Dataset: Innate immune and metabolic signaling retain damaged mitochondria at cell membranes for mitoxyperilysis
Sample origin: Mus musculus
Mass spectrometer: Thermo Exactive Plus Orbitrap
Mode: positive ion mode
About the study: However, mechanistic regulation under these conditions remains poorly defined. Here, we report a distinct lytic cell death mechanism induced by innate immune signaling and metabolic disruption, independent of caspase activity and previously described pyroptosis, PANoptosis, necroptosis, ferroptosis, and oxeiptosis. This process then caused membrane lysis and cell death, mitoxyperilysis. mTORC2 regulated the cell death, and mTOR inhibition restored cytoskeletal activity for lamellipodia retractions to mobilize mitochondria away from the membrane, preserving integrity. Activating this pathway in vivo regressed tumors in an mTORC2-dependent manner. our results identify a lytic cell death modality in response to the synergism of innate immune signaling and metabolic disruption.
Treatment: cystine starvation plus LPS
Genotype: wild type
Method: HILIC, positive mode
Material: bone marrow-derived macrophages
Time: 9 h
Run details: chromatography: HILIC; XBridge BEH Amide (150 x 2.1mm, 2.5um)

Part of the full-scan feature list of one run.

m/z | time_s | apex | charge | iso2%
171.1012 | 235 | 5.0e5 | - | -
281.2466 | 235 | 3.0e5 | - | -
169.0848 | 235 | 2.7e5 | - | -
295.2258 | 235 | 2.5e5 | - | -
263.2361 | 235 | 2.2e5 | - | -
256.2626 | 235 | 1.9e5 | - | -
270.2782 | 237 | 1.9e6 | - | -
280.1745 | 237 | 1.4e6 | 1 | -
427.2459 | 237 | 1.1e6 | - | -
151.0963 | 237 | 9.8e5 | - | -
183.1377 | 237 | 6.1e5 | - | -
169.1220 | 237 | 5.8e5 | - | -
149.1323 | 237 | 4.7e5 | - | -
279.1218 | 237 | 4.7e5 | - | -
263.1634 | 237 | 2.9e5 | - | -
203.1427 | 237 | 2.7e5 | - | -
189.1634 | 237 | 2.1e5 | - | -
133.0646 | 240 | 2.5e6 | - | -
170.1172 | 240 | 1.3e6 | - | -
217.1218 | 240 | 9.1e5 | - | -
369.3502 | 240 | 8.1e5 | - | -
253.1791 | 240 | 7.1e5 | - | -
392.2532 | 240 | 7.1e5 | - | -
239.1999 | 240 | 5.4e5 | - | -
167.1428 | 240 | 4.2e5 | - | -
281.2102 | 240 | 3.5e5 | - | -
253.2154 | 240 | 2.7e5 | - | -
165.1635 | 240 | 2.6e5 | - | -
221.1894 | 240 | 2.5e5 | - | -
126.0869 | 240 | 2.4e5 | - | -
394.3515 | 242 | 1.5e6 | - | -
264.1798 | 242 | 1.4e6 | - | -
123.1166 | 242 | 1.1e6 | - | -
413.1946 | 242 | 1.1e6 | - | -
399.2152 | 242 | 9.2e5 | - | -
197.1169 | 242 | 8.9e5 | - | -
225.1844 | 242 | 6.4e5 | - | -
324.2006 | 242 | 5.9e5 | - | -
151.0751 | 242 | 5.3e5 | - | -
416.2419 | 242 | 5.1e5 | - | -
183.1013 | 242 | 4.6e5 | - | -
249.1841 | 242 | 3.8e5 | - | -
211.1688 | 242 | 3.7e5 | - | -
193.1584 | 242 | 3.4e5 | - | -
165.1271 | 242 | 3.4e5 | - | -
166.1085 | 242 | 3.4e5 | - | -
207.1739 | 242 | 3.1e5 | - | -
181.1584 | 242 | 3.1e5 | - | -
267.1946 | 242 | 2.9e5 | - | -
253.1427 | 242 | 2.9e5 | - | -
205.1219 | 242 | 2.8e5 | - | -
177.1635 | 242 | 2.6e5 | - | -
309.2050 | 242 | 2.0e5 | - | -
337.2209 | 244 | 1.9e6 | - | -
438.3777 | 244 | 1.5e6 | - | -
312.2886 | 244 | 8.6e5 | - | -
172.1693 | 244 | 8.4e5 | - | -
217.1430 | 244 | 7.8e5 | - | -
225.1480 | 244 | 7.5e5 | - | -
239.1636 | 244 | 6.7e5 | - | -
292.2109 | 244 | 5.8e5 | - | -
167.1064 | 244 | 5.6e5 | - | -
263.1845 | 244 | 5.3e5 | - | -
163.0752 | 244 | 4.5e5 | - | -
151.1115 | 244 | 4.2e5 | - | -
308.2421 | 244 | 3.7e5 | - | -
151.1479 | 244 | 3.7e5 | - | -
304.2107 | 244 | 2.7e5 | - | -
198.1850 | 244 | 2.7e5 | - | -
147.1166 | 244 | 2.5e5 | - | -
265.1790 | 244 | 1.9e5 | - | -
251.1846 | 247 | 2.1e6 | - | -
175.1326 | 247 | 1.3e6 | - | -
211.1324 | 247 | 1.1e6 | - | -
498.8026 | 247 | 9.3e5 | 2 | -
279.2156 | 247 | 8.9e5 | - | -
332.8705 | 247 | 6.3e5 | - | -
159.1013 | 247 | 5.5e5 | - | -
251.1635 | 247 | 3.9e5 | - | -
193.1220 | 247 | 3.1e5 | - | -
569.6690 | 247 | 2.2e5 | - | -
355.8908 | 247 | 2.0e5 | - | -
271.1896 | 247 | 1.9e5 | - | -
252.1798 | 249 | 2.2e6 | - | -
521.6561 | 249 | 1.8e6 | 3 | -
117.0909 | 249 | 1.7e6 | - | -
340.2318 | 249 | 1.7e6 | 1 | -
205.1431 | 249 | 1.6e6 | - | -
280.2109 | 249 | 1.5e6 | - | -
391.4934 | 249 | 1.3e6 | 2 | -
391.7442 | 249 | 1.2e6 | - | -
640.3905 | 249 | 1.1e6 | 2 | -
427.2630 | 249 | 1.1e6 | 3 | -
462.5389 | 249 | 1.1e6 | - | -
203.1275 | 249 | 1.0e6 | - | -
781.9782 | 249 | 9.7e5 | 2 | -
462.2880 | 249 | 9.0e5 | 2 | -
370.0315 | 249 | 7.7e5 | - | -
320.6989 | 249 | 7.5e5 | - | -
323.2053 | 249 | 5.8e5 | - | -
320.9498 | 249 | 4.8e5 | - | -
313.3962 | 249 | 4.8e5 | - | -
126.0933 | 249 | 4.6e5 | - | -
124.1230 | 249 | 4.3e5 | - | -
370.4328 | 249 | 4.3e5 | - | -
193.1430 | 249 | 3.9e5 | - | -
570.0041 | 249 | 3.9e5 | - | -
533.3338 | 249 | 3.8e5 | 2 | -
313.5969 | 249 | 3.8e5 | - | -
237.2206 | 249 | 3.8e5 | - | -
427.7547 | 249 | 3.5e5 | - | -
427.0685 | 249 | 3.4e5 | - | -
257.1358 | 249 | 3.1e5 | - | -
82.0720 | 249 | 1.9e5 | - | -
238.1642 | 251 | 2.4e6 | - | -
616.0473 | 251 | 1.3e6 | 3 | -
482.4040 | 251 | 1.0e6 | - | -
370.2321 | 251 | 8.8e5 | - | -
219.1374 | 251 | 6.9e5 | - | -
336.3105 | 251 | 5.8e5 | - | -
209.1168 | 251 | 4.2e5 | - | -
533.0830 | 251 | 4.2e5 | - | -
382.2786 | 251 | 4.2e5 | - | -
301.1609 | 251 | 4.0e5 | - | -
426.8677 | 251 | 3.9e5 | - | -
247.1321 | 251 | 3.8e5 | - | -
710.4392 | 251 | 3.7e5 | 3 | -
426.6669 | 251 | 3.1e5 | - | -
227.1272 | 251 | 2.4e5 | - | -
127.0751 | 254 | 8.9e5 | - | -
290.1951 | 254 | 3.5e5 | - | -
73.0647 | 254 | 3.0e5 | - | -
289.1999 | 256 | 8.5e5 | - | -
295.1893 | 256 | 7.7e5 | - | -
468.3881 | 256 | 7.5e5 | - | -
114.0548 | 256 | 7.4e5 | - | -
307.2104 | 256 | 7.3e5 | - | -
207.1376 | 256 | 6.3e5 | - | -
221.1046 | 256 | 6.1e5 | - | -
352.2680 | 256 | 5.6e5 | - | -
170.1172 | 256 | 5.4e5 | - | -
255.1584 | 256 | 4.8e5 | - | -
229.1429 | 256 | 4.5e5 | - | -
246.1692 | 256 | 3.7e5 | - | -
116.0704 | 256 | 3.7e5 | - | -
73.0283 | 256 | 3.6e5 | - | -
567.3622 | 256 | 3.1e5 | - | -
191.1791 | 256 | 2.6e5 | - | -
313.1998 | 256 | 2.6e5 | - | -
149.0959 | 256 | 2.0e5 | - | -
153.1384 | 256 | 2.0e5 | - | -
207.1224 | 258 | 2.4e6 | - | -
265.2001 | 258 | 1.4e6 | - | -
229.1541 | 258 | 9.7e5 | - | -
224.1488 | 258 | 9.4e5 | - | -
103.0752 | 258 | 7.8e5 | - | -
141.1272 | 258 | 3.9e5 | - | -
269.1740 | 258 | 3.5e5 | - | -
326.2162 | 258 | 3.4e5 | - | -
163.1477 | 258 | 2.9e5 | - | -
231.1737 | 258 | 2.9e5 | - | -
100.0504 | 258 | 2.2e5 | - | -
73.0715 | 258 | 2.0e5 | - | -
630.7227 | 258 | 1.8e5 | - | -
266.1955 | 260 | 2.7e6 | - | -
294.2265 | 260 | 2.3e6 | - | -
187.0962 | 260 | 2.0e6 | - | -
271.1506 | 260 | 1.2e6 | - | -
149.0595 | 260 | 5.3e5 | - | -
136.1119 | 260 | 3.7e5 | - | -
75.0552 | 260 | 2.0e5 | - | -
251.1482 | 263 | 1.8e6 | - | -
112.1120 | 263 | 1.8e6 | - | -
102.0549 | 263 | 1.7e6 | - | -
119.0854 | 263 | 1.6e6 | - | -
127.1115 | 263 | 1.6e6 | - | -
121.1011 | 263 | 1.3e6 | - | -
268.1747 | 263 | 7.8e5 | - | -
320.2057 | 263 | 7.4e5 | - | -
125.0958 | 263 | 7.1e5 | - | -
141.0908 | 263 | 5.5e5 | - | -
185.1146 | 263 | 4.7e5 | - | -
233.1166 | 263 | 4.0e5 | - | -
302.1952 | 263 | 3.2e5 | - | -
251.1271 | 263 | 2.6e5 | - | -
267.1583 | 263 | 2.4e5 | - | -
437.2668 | 263 | 2.0e5 | - | -
279.1945 | 263 | 1.9e5 | - | -
220.1457 | 265 | 1.7e6 | - | -
97.0647 | 265 | 1.5e6 | - | -
215.1273 | 265 | 1.2e6 | - | -
199.1326 | 265 | 9.7e5 | - | -
181.1220 | 265 | 8.4e5 | - | -
207.1587 | 265 | 6.2e5 | - | -
222.1429 | 265 | 4.7e5 | - | -
97.1011 | 265 | 3.4e5 | - | -
97.0634 | 265 | 3.4e5 | - | -
536.3318 | 265 | 3.0e5 | - | -
473.2949 | 265 | 3.0e5 | - | -
473.5454 | 265 | 2.7e5 | - | -
